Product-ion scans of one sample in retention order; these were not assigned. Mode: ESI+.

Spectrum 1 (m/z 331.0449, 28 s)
idx;M/Z;INTENSITY
1;56.968;3
2;109.994;3
3;124.008;2
4;125.986;1
5;126.023;3
6;128.001;3
7;136.940;1
8;138.022;2
9;153.036;1
10;161.035;2
11;163.064;2
12;165.033;2
13;168.096;1
14;179.044;3
15;181.067;8
16;183.045;2
17;193.027;2
18;195.045;4
19;207.045;12
20;225.056;18
21;232.991;2
22;233.021;2
23;243.067;4
24;251.032;6
25;269.046;21
26;270.949;29
27;287.056;23
28;331.046;100

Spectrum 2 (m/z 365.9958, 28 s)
idx;M/Z;INTENSITY
1;198.909;100
2;245.017;22
3;268.073;23
4;268.138;23
5;302.032;53
6;323.003;6
7;349.225;13

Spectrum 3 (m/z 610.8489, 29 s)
idx;M/Z;INTENSITY
1;112.895;5
2;136.943;46
3;136.977;7
4;166.951;11
5;176.871;4
6;176.879;25
7;218.943;7
8;234.917;56
9;234.937;7
10;316.920;77
11;332.897;83
12;332.964;6
13;414.889;25
14;414.906;42
15;416.855;9
16;425.139;21
17;428.943;10
18;446.931;28
19;512.871;100
20;512.901;10
21;512.945;14
22;528.928;7
23;548.933;14
24;566.897;28
25;610.846;64

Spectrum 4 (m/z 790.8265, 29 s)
idx;M/Z;INTENSITY
1;136.942;6
2;316.926;17
3;425.134;20
4;450.069;10
5;512.952;22
6;610.875;100
7;790.815;20
8;790.832;10

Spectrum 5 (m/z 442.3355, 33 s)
idx;M/Z;INTENSITY
1;59.052;10
2;117.089;5
3;117.095;7
4;175.136;13
5;233.176;14
6;327.304;4
7;405.950;21
8;405.971;4
9;407.289;5
10;425.313;100
11;442.334;68

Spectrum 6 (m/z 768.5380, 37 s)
idx;M/Z;INTENSITY
1;376.259;100
2;393.286;73
3;751.511;14
4;768.537;18

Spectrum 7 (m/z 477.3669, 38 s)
idx;M/Z;INTENSITY
1;100.113;4
2;101.113;4
3;304.193;2
4;331.048;3
5;376.261;10
6;377.261;17
7;378.264;45
8;477.371;100

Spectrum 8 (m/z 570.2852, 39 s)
idx;M/Z;INTENSITY
1;116.967;14
2;195.036;95
3;570.286;100

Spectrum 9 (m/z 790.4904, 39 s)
idx;M/Z;INTENSITY
1;414.215;99
2;415.219;100

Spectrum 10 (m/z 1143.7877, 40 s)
idx;M/Z;INTENSITY
1;376.260;61
2;393.286;100
3;751.512;30
4;768.538;81
5;1143.786;19

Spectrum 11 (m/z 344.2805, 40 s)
idx;M/Z;INTENSITY
1;59.062;20
2;85.030;15
3;98.988;7
4;152.063;8
5;153.069;9
6;174.994;4
7;201.059;13
8;215.028;11
9;233.038;5
10;241.234;9
11;242.988;4
12;251.000;6
13;285.205;9
14;286.142;15
15;327.012;9
16;327.024;13
17;327.078;81
18;327.213;11
19;344.278;100

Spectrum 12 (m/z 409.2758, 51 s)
idx;M/Z;INTENSITY
1;207.113;9
2;224.143;5
3;290.185;6
4;308.197;30
5;374.240;19
6;392.256;100

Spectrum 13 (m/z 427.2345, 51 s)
idx;M/Z;INTENSITY
1;59.062;57
2;232.991;7
3;344.985;4
4;390.995;3
5;391.338;3
6;427.234;100

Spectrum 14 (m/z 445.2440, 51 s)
idx;M/Z;INTENSITY
1;59.063;25
2;195.036;4
3;362.955;1
4;428.344;1
5;445.247;100

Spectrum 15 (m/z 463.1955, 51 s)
idx;M/Z;INTENSITY
1;59.063;19
2;88.074;7
3;195.044;7
4;307.212;9
5;341.024;13
6;376.261;100
7;376.296;10
8;399.338;7
9;410.268;11
10;427.230;7
11;430.080;22
12;445.386;7
13;446.121;52
14;446.298;7
15;463.194;15

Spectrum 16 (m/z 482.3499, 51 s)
idx;M/Z;INTENSITY
1;133.083;11
2;161.131;10
3;177.124;13
4;223.168;6
5;271.210;10
6;277.219;6
7;279.232;6
8;283.162;6
9;283.177;30
10;283.201;12
11;289.227;6
12;333.250;8
13;351.248;8
14;369.317;9
15;383.328;17
16;383.974;7
17;387.317;21
18;393.324;7
19;401.350;14
20;405.331;7
21;411.323;44
22;411.340;33
23;419.359;9
24;421.932;7
25;429.340;83
26;447.349;100
27;465.362;78
28;482.357;28

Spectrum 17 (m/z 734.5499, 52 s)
idx;M/Z;INTENSITY
1;175.135;4
2;233.178;3
3;291.208;2
4;349.269;3
5;557.156;2
6;614.159;5
7;616.175;41
8;632.155;2
9;674.166;3
10;674.205;6
11;674.223;2
12;674.243;3
13;717.531;16
14;734.548;100

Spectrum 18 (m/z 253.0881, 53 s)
idx;M/Z;INTENSITY
1;59.063;33
2;116.968;71
3;134.979;6
4;195.036;100
5;253.091;11

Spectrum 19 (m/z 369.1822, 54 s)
idx;M/Z;INTENSITY
1;59.067;4
2;83.051;12
3;279.002;14
4;283.119;7
5;308.979;5
6;313.122;100
7;313.152;4
8;327.076;6
9;369.179;72

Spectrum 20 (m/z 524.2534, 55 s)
idx;M/Z;INTENSITY
1;331.128;14
2;377.093;5
3;387.191;8
4;395.100;21
5;433.156;10
6;450.149;6
7;451.161;100
8;524.250;12

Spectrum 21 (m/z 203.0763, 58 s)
idx;M/Z;INTENSITY
1;59.065;6
2;82.998;76
3;84.002;14
4;101.009;93
5;111.004;16
6;120.971;5
7;125.070;9
8;143.019;32
9;143.033;5
10;143.054;100
11;161.040;5
12;161.065;39
13;173.102;11

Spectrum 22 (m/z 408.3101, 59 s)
idx;M/Z;INTENSITY
1;59.063;15
2;89.065;21
3;149.021;59
4;167.033;13
5;195.121;46
6;251.034;12
7;269.042;12
8;271.248;24
9;287.052;23
10;289.146;33
11;309.146;17
12;313.252;30
13;317.179;26
14;327.174;18
15;331.048;95
16;331.269;73
17;345.272;23
18;348.020;34
19;351.089;23
20;355.064;19
21;355.213;19
22;355.261;25
23;355.276;14
24;373.267;100
25;391.272;24
26;391.289;73
27;391.344;19
28;408.304;97

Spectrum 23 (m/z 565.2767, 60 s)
idx;M/Z;INTENSITY
1;59.064;7
2;89.066;1
3;104.108;1
4;195.036;15
5;311.000;1
6;329.006;5
7;329.026;2
8;353.029;2
9;371.051;26
10;371.074;2
11;371.082;2
12;371.238;2
13;406.974;1
14;444.929;6
15;444.999;1
16;460.902;3
17;460.952;2
18;475.228;1
19;503.101;2
20;505.290;1
21;505.315;8
22;506.207;1
23;506.245;9
24;509.217;10
25;546.918;1
26;565.282;100

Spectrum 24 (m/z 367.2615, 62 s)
idx;M/Z;INTENSITY
1;59.063;33
2;135.118;14
3;143.085;4
4;161.135;7
5;171.115;5
6;189.127;27
7;280.096;5
8;309.032;14
9;309.047;14
10;311.200;80
11;349.258;11
12;367.259;100

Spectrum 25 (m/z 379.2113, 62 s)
idx;M/Z;INTENSITY
1;59.063;6
2;145.126;6
3;149.022;30
4;154.939;4
5;214.953;100
6;217.016;12
7;256.976;8
8;256.987;5
9;257.006;11
10;258.944;5
11;258.957;11
12;258.969;32
13;280.091;23
14;280.110;12
15;296.930;9
16;343.225;9

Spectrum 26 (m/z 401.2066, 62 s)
idx;M/Z;INTENSITY
1;59.063;100
2;240.228;4
3;273.229;5
4;289.061;24
5;296.951;24
6;338.967;5
7;340.970;23
8;383.965;11

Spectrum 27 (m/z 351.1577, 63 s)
idx;M/Z;INTENSITY
1;59.062;15
2;193.063;100
3;203.090;12
4;221.098;8
5;231.086;87
6;232.982;21
7;233.047;17
8;233.068;17
9;253.044;4
10;259.071;61
11;277.087;96

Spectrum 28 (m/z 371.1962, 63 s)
idx;M/Z;INTENSITY
1;59.063;100
2;116.965;12
3;116.978;15
4;129.054;4
5;175.018;30
6;177.963;5
7;184.850;8
8;195.041;56
9;232.984;19
10;250.997;6
11;259.073;12
12;268.265;79
13;315.129;27
14;315.152;10
15;329.009;55
16;353.029;22

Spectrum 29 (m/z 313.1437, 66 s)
idx;M/Z;INTENSITY
1;91.056;68
2;149.023;100
3;205.089;19
4;205.113;6
5;239.074;8

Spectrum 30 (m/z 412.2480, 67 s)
idx;M/Z;INTENSITY
1;83.088;14
2;100.113;100
3;148.888;8
4;217.006;4
5;217.019;6
6;232.982;51
7;292.999;59
8;294.014;14
9;311.012;12
10;311.036;7
11;352.029;13
12;352.039;25
13;359.322;8
14;395.258;14
15;412.244;17

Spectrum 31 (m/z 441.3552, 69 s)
idx;M/Z;INTENSITY
1;59.062;11
2;133.091;3
3;261.026;12
4;275.277;4
5;276.993;8
6;321.214;13
7;323.254;17
8;359.338;5
9;364.190;9
10;377.330;14
11;380.940;23
12;380.963;7
13;381.035;14
14;387.345;5
15;390.233;5
16;405.326;14
17;405.348;14
18;424.332;10
19;441.359;100

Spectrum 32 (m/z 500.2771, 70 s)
idx;M/Z;INTENSITY
1;57.073;1
2;59.062;5
3;83.086;1
4;93.073;1
5;102.121;1
6;121.103;4
7;135.077;2
8;219.177;12
9;267.202;3
10;279.235;1
11;306.252;13
12;334.913;6
13;359.239;5
14;359.266;18
15;374.982;2
16;401.249;7
17;465.356;2
18;481.944;6
19;482.275;16
20;483.220;4
21;483.360;17
22;483.396;19
23;500.272;100

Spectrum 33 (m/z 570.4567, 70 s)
idx;M/Z;INTENSITY
1;104.109;1
2;116.967;2
3;124.993;1
4;133.088;8
5;134.983;2
6;175.094;1
7;177.112;4
8;184.072;20
9;185.077;8
10;186.084;5
11;195.034;12
12;274.281;4
13;295.224;6
14;343.271;1
15;371.232;22
16;376.295;2
17;409.158;1
18;449.140;1
19;449.176;1
20;449.994;2
21;471.189;2
22;499.416;3
23;517.381;2
24;517.405;2
25;535.401;6
26;553.193;3
27;553.415;23
28;570.457;100

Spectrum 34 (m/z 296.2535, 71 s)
idx;M/Z;INTENSITY
1;149.023;100
2;205.086;10
3;279.160;17
4;296.256;7

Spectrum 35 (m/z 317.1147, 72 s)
idx;M/Z;INTENSITY
1;98.974;2
2;98.980;7
3;109.097;1
4;148.119;3
5;151.148;1
6;171.026;4
7;196.921;15
8;196.954;8
9;246.214;4
10;246.230;4
11;256.962;21
12;256.972;8
13;257.970;4
14;259.076;4
15;264.203;2
16;264.242;8
17;274.974;7
18;282.250;19
19;300.256;8
20;300.271;7
21;317.113;100

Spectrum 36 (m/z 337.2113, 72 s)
idx;M/Z;INTENSITY
1;59.063;100
2;279.094;30
3;337.206;53

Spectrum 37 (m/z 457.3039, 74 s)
idx;M/Z;INTENSITY
1;59.063;30
2;195.043;2
3;199.073;3
4;291.036;3
5;293.008;7
6;296.291;3
7;314.975;10
8;314.989;7
9;315.005;4
10;315.028;1
11;336.994;18
12;337.220;3
13;344.977;6
14;396.988;34
15;397.184;7
16;397.235;7
17;399.236;5
18;399.253;14
19;404.320;5
20;440.268;5
21;440.335;7
22;457.298;100

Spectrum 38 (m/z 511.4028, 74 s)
idx;M/Z;INTENSITY
1;59.061;4
2;95.087;8
3;232.988;26
4;274.284;10
5;275.279;29
6;291.318;10
7;304.859;5
8;317.126;5
9;334.290;11
10;390.958;49
11;390.976;66
12;408.998;6
13;450.983;31
14;458.368;96
15;475.376;38
16;476.382;100
17;494.399;26
18;511.409;52

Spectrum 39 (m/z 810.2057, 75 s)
idx;M/Z;INTENSITY
1;616.173;100
2;810.201;82

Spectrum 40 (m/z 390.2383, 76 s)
idx;M/Z;INTENSITY
1;57.071;8
2;116.969;12
3;117.972;5
4;134.980;5
5;195.036;37
6;196.039;36
7;214.961;2
8;222.124;3
9;225.048;2
10;306.179;35
11;307.158;3
12;345.986;2
13;355.242;4
14;355.279;5
15;372.050;4
16;372.064;10
17;373.312;2
18;390.238;100

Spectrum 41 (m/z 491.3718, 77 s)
idx;M/Z;INTENSITY
1;86.092;12
2;119.086;14
3;184.076;61
4;387.259;13
5;431.182;80
6;455.358;21
7;473.350;28
8;491.368;100

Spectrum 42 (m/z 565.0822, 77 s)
idx;M/Z;INTENSITY
1;195.035;31
2;329.006;16
3;371.055;100
4;565.087;12

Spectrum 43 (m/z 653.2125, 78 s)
idx;M/Z;INTENSITY
1;59.065;12
2;184.070;2
3;543.326;6
4;593.308;9
5;615.181;3
6;653.220;100

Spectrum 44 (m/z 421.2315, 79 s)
idx;M/Z;INTENSITY
1;146.977;3
2;180.977;2
3;198.965;3
4;203.035;2
5;212.980;1
6;240.979;7
7;256.999;8
8;258.997;3
9;262.986;3
10;275.011;3
11;277.936;4
12;300.980;4
13;301.036;4
14;321.158;10
15;326.034;4
16;338.961;3
17;338.974;2
18;339.005;3
19;376.244;4
20;376.266;6
21;403.335;4
22;421.234;100

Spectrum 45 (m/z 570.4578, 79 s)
idx;M/Z;INTENSITY
1;86.099;4
2;104.107;12
3;125.002;9
4;133.084;8
5;184.074;100
6;185.076;17
7;186.072;10
8;195.035;10
9;227.203;6
10;371.221;29
11;371.257;8
12;497.151;8
13;499.358;5
14;509.208;16
15;511.266;8
16;552.286;6
17;552.327;24
18;552.344;14
19;552.409;5
20;553.410;13
21;568.505;4
22;570.459;86

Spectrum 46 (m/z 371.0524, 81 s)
idx;M/Z;INTENSITY
1;59.063;30
2;116.966;66
3;159.018;82
4;195.035;100
5;195.058;5
6;215.084;35
7;232.975;8
8;268.257;6
9;268.276;12
10;294.989;6
11;315.133;13
12;329.013;19
13;353.026;10

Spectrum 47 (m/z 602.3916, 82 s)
idx;M/Z;INTENSITY
1;184.073;12
2;526.330;7
3;544.339;100
4;602.395;5

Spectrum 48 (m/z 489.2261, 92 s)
idx;M/Z;INTENSITY
1;59.063;30
2;100.111;4
3;105.071;12
4;116.970;18
5;137.074;5
6;195.033;31
7;209.120;8
8;237.084;9
9;294.996;22
10;295.008;7
11;295.135;20
12;295.174;7
13;321.257;10
14;325.211;11
15;326.200;14
16;326.976;4
17;369.160;15
18;392.358;61
19;429.013;20
20;429.165;12
21;445.361;4
22;472.326;8
23;472.381;38
24;489.230;100

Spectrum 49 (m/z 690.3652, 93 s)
idx;M/Z;INTENSITY
1;184.074;28
2;496.339;100
3;690.367;18

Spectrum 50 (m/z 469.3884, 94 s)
idx;M/Z;INTENSITY
1;119.087;4
2;133.104;4
3;135.119;3
4;161.135;6
5;263.232;5
6;269.248;4
7;284.185;9
8;291.232;16
9;307.241;4
10;309.252;4
11;349.168;31
12;349.196;5
13;349.352;12
14;367.181;5
15;367.365;9
16;397.342;17
17;405.368;9
18;409.161;4
19;409.184;7
20;409.384;3
21;415.356;66
22;433.367;86
23;451.378;11
24;469.391;100

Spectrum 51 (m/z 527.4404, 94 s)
idx;M/Z;INTENSITY
1;59.064;21
2;89.061;4
3;177.117;1
4;195.040;2
5;328.205;8
6;467.199;2
7;467.220;5
8;468.291;2
9;474.375;1
10;478.335;5
11;525.747;1
12;527.438;100

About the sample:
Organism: Homo sapiens
Method: QTOF positive mode
Clinical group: treatment-resistant depression
Material: blood plasma
Time: baseline before first ECT
Treatment: electroconvulsive therapy
Dataset: Metabolomics Workbench ST000775 - GNPS - Michigan Biomarkers for Refractory Depression (Bluebird) metabolomics pilot study
MassIVE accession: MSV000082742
